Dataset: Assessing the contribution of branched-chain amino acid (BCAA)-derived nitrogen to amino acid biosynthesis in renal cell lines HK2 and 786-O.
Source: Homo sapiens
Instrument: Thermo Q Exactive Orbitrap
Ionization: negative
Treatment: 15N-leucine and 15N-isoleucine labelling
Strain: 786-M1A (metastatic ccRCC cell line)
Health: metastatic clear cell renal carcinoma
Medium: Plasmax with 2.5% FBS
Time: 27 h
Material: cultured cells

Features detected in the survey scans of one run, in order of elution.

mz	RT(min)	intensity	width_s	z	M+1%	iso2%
138.998	17.58	2.8e5	16	-	-	-
334.830	17.58	2.7e5	11	-	-	-
399.883	17.58	2.7e5	14	-	-	-
720.764	17.58	1.8e5	6	-	-	-
363.885	17.58	1.4e5	20	-	-	-
163.017	17.58	1.3e5	19	-	-	-
595.816	17.58	1.3e5	14	-	-	-
257.922	17.58	1.2e5	8	-	-	-
184.993	17.58	1.2e5	23	-	-	-
587.795	17.60	8.4e5	8	-	-	-
102.990	17.60	6.2e5	28	-	-	-
211.952	17.60	4.0e5	19	-	-	-
258.908	17.60	2.6e5	18	-	-	-
162.970	17.60	2.4e5	11	-	-	-
85.986	17.60	1.4e5	19	-	-	-
376.370	17.62	4.5e5	9	-	-	-
670.758	17.62	4.4e5	8	-	-	-
100.981	17.62	4.4e5	10	-	-	-
681.751	17.62	4.3e5	10	-	-	-
230.947	17.62	4.2e5	22	-	-	-
100.975	17.62	3.5e5	16	-	-	-
503.823	17.62	3.5e5	15	-	-	-
122.963	17.62	3.2e5	8	-	-	-
166.949	17.62	2.9e5	8	-	-	-
511.811	17.62	2.7e5	7	-	-	-
246.897	17.62	2.0e5	18	-	-	-
122.953	17.62	1.4e5	21	-	-	-
294.849	17.62	1.2e5	16	-	-	-
184.940	17.62	1.1e5	16	-	-	-
575.787	17.64	7.2e5	8	-	-	-
409.356	17.64	6.9e5	8	-	-	-
302.890	17.64	6.6e5	10	-	-	-
662.773	17.64	5.5e5	9	-	-	-
648.765	17.64	4.6e5	8	-	-	-
82.974	17.64	4.1e5	10	-	-	-
689.737	17.64	3.8e5	5	-	-	-
417.343	17.64	3.2e5	10	-	-	-
432.872	17.64	3.2e5	12	-	-	-
418.857	17.64	3.0e5	10	-	-	-
712.750	17.64	2.9e5	8	-	-	-
584.805	17.64	2.7e5	13	-	-	-
498.843	17.64	2.5e5	8	-	-	-
576.819	17.64	1.8e5	8	-	-	-
469.823	17.67	6.6e5	8	-	-	-
359.870	17.67	6.6e5	16	-	-	-
356.374	17.67	6.2e5	8	-	-	-
684.736	17.67	5.1e5	10	-	-	-
465.833	17.67	4.4e5	12	-	-	-
100.989	17.67	4.3e5	17	-	-	-
701.747	17.67	3.9e5	8	-	-	-
617.776	17.67	3.6e5	8	-	-	-
478.841	17.67	3.5e5	9	-	-	-
603.771	17.67	3.0e5	6	-	-	-
553.804	17.67	2.7e5	6	-	-	-
656.751	17.67	2.6e5	7	-	-	-
624.760	17.67	1.6e5	9	-	-	-
625.764	17.67	1.0e5	6	-	-	-
312.894	17.69	4.7e5	18	-	-	-
392.880	17.69	4.0e5	10	-	-	-
378.864	17.69	4.0e5	14	-	-	-
583.774	17.69	3.9e5	5	-	-	-
405.847	17.69	3.8e5	9	-	-	-
162.947	17.69	3.6e5	6	-	-	-
484.829	17.69	3.2e5	9	-	-	-
158.944	17.69	2.9e5	35	-	-	-
372.859	17.69	2.8e5	9	-	-	-
399.862	17.69	2.0e5	14	-	-	-
494.815	17.69	1.9e5	7	-	-	-
728.724	17.69	1.8e5	9	-	-	-
686.733	17.69	1.8e5	12	-	-	-
364.361	17.69	1.7e5	5	-	-	-
100.991	17.69	1.2e5	14	-	-	-
183.965	17.69	1.2e5	21	-	-	-
219.180	17.69	8.7e4	8	-	-	-
293.898	17.71	6.8e5	10	-	-	-
371.846	17.71	6.3e5	12	-	-	-
253.905	17.71	3.8e5	13	-	-	-
477.810	17.71	3.6e5	9	-	-	-
636.756	17.71	3.1e5	9	-	-	-
518.795	17.71	2.8e5	8	1	35	-
184.964	17.71	2.8e5	14	-	-	-
600.779	17.71	2.4e5	5	-	-	-
452.816	17.71	1.8e5	9	-	-	-
262.915	17.71	1.7e5	10	-	-	-
664.740	17.71	1.7e5	6	-	-	-
514.817	17.71	1.5e5	9	-	-	-
262.883	17.71	1.0e5	14	-	-	-
266.913	17.73	8.0e5	17	-	-	-
410.835	17.73	7.5e5	13	-	-	-
272.900	17.73	7.0e5	15	-	-	-
622.761	17.73	5.5e5	10	-	-	-
140.939	17.73	4.8e5	18	-	-	-
206.928	17.73	4.2e5	17	-	-	-
220.944	17.73	3.9e5	13	-	-	-
82.974	17.73	3.9e5	10	-	-	-
391.842	17.73	3.3e5	10	-	-	-
375.844	17.73	3.2e5	10	-	-	-
580.768	17.73	2.9e5	10	-	-	-
591.761	17.73	2.6e5	5	-	-	-
450.816	17.73	2.5e5	9	-	-	-
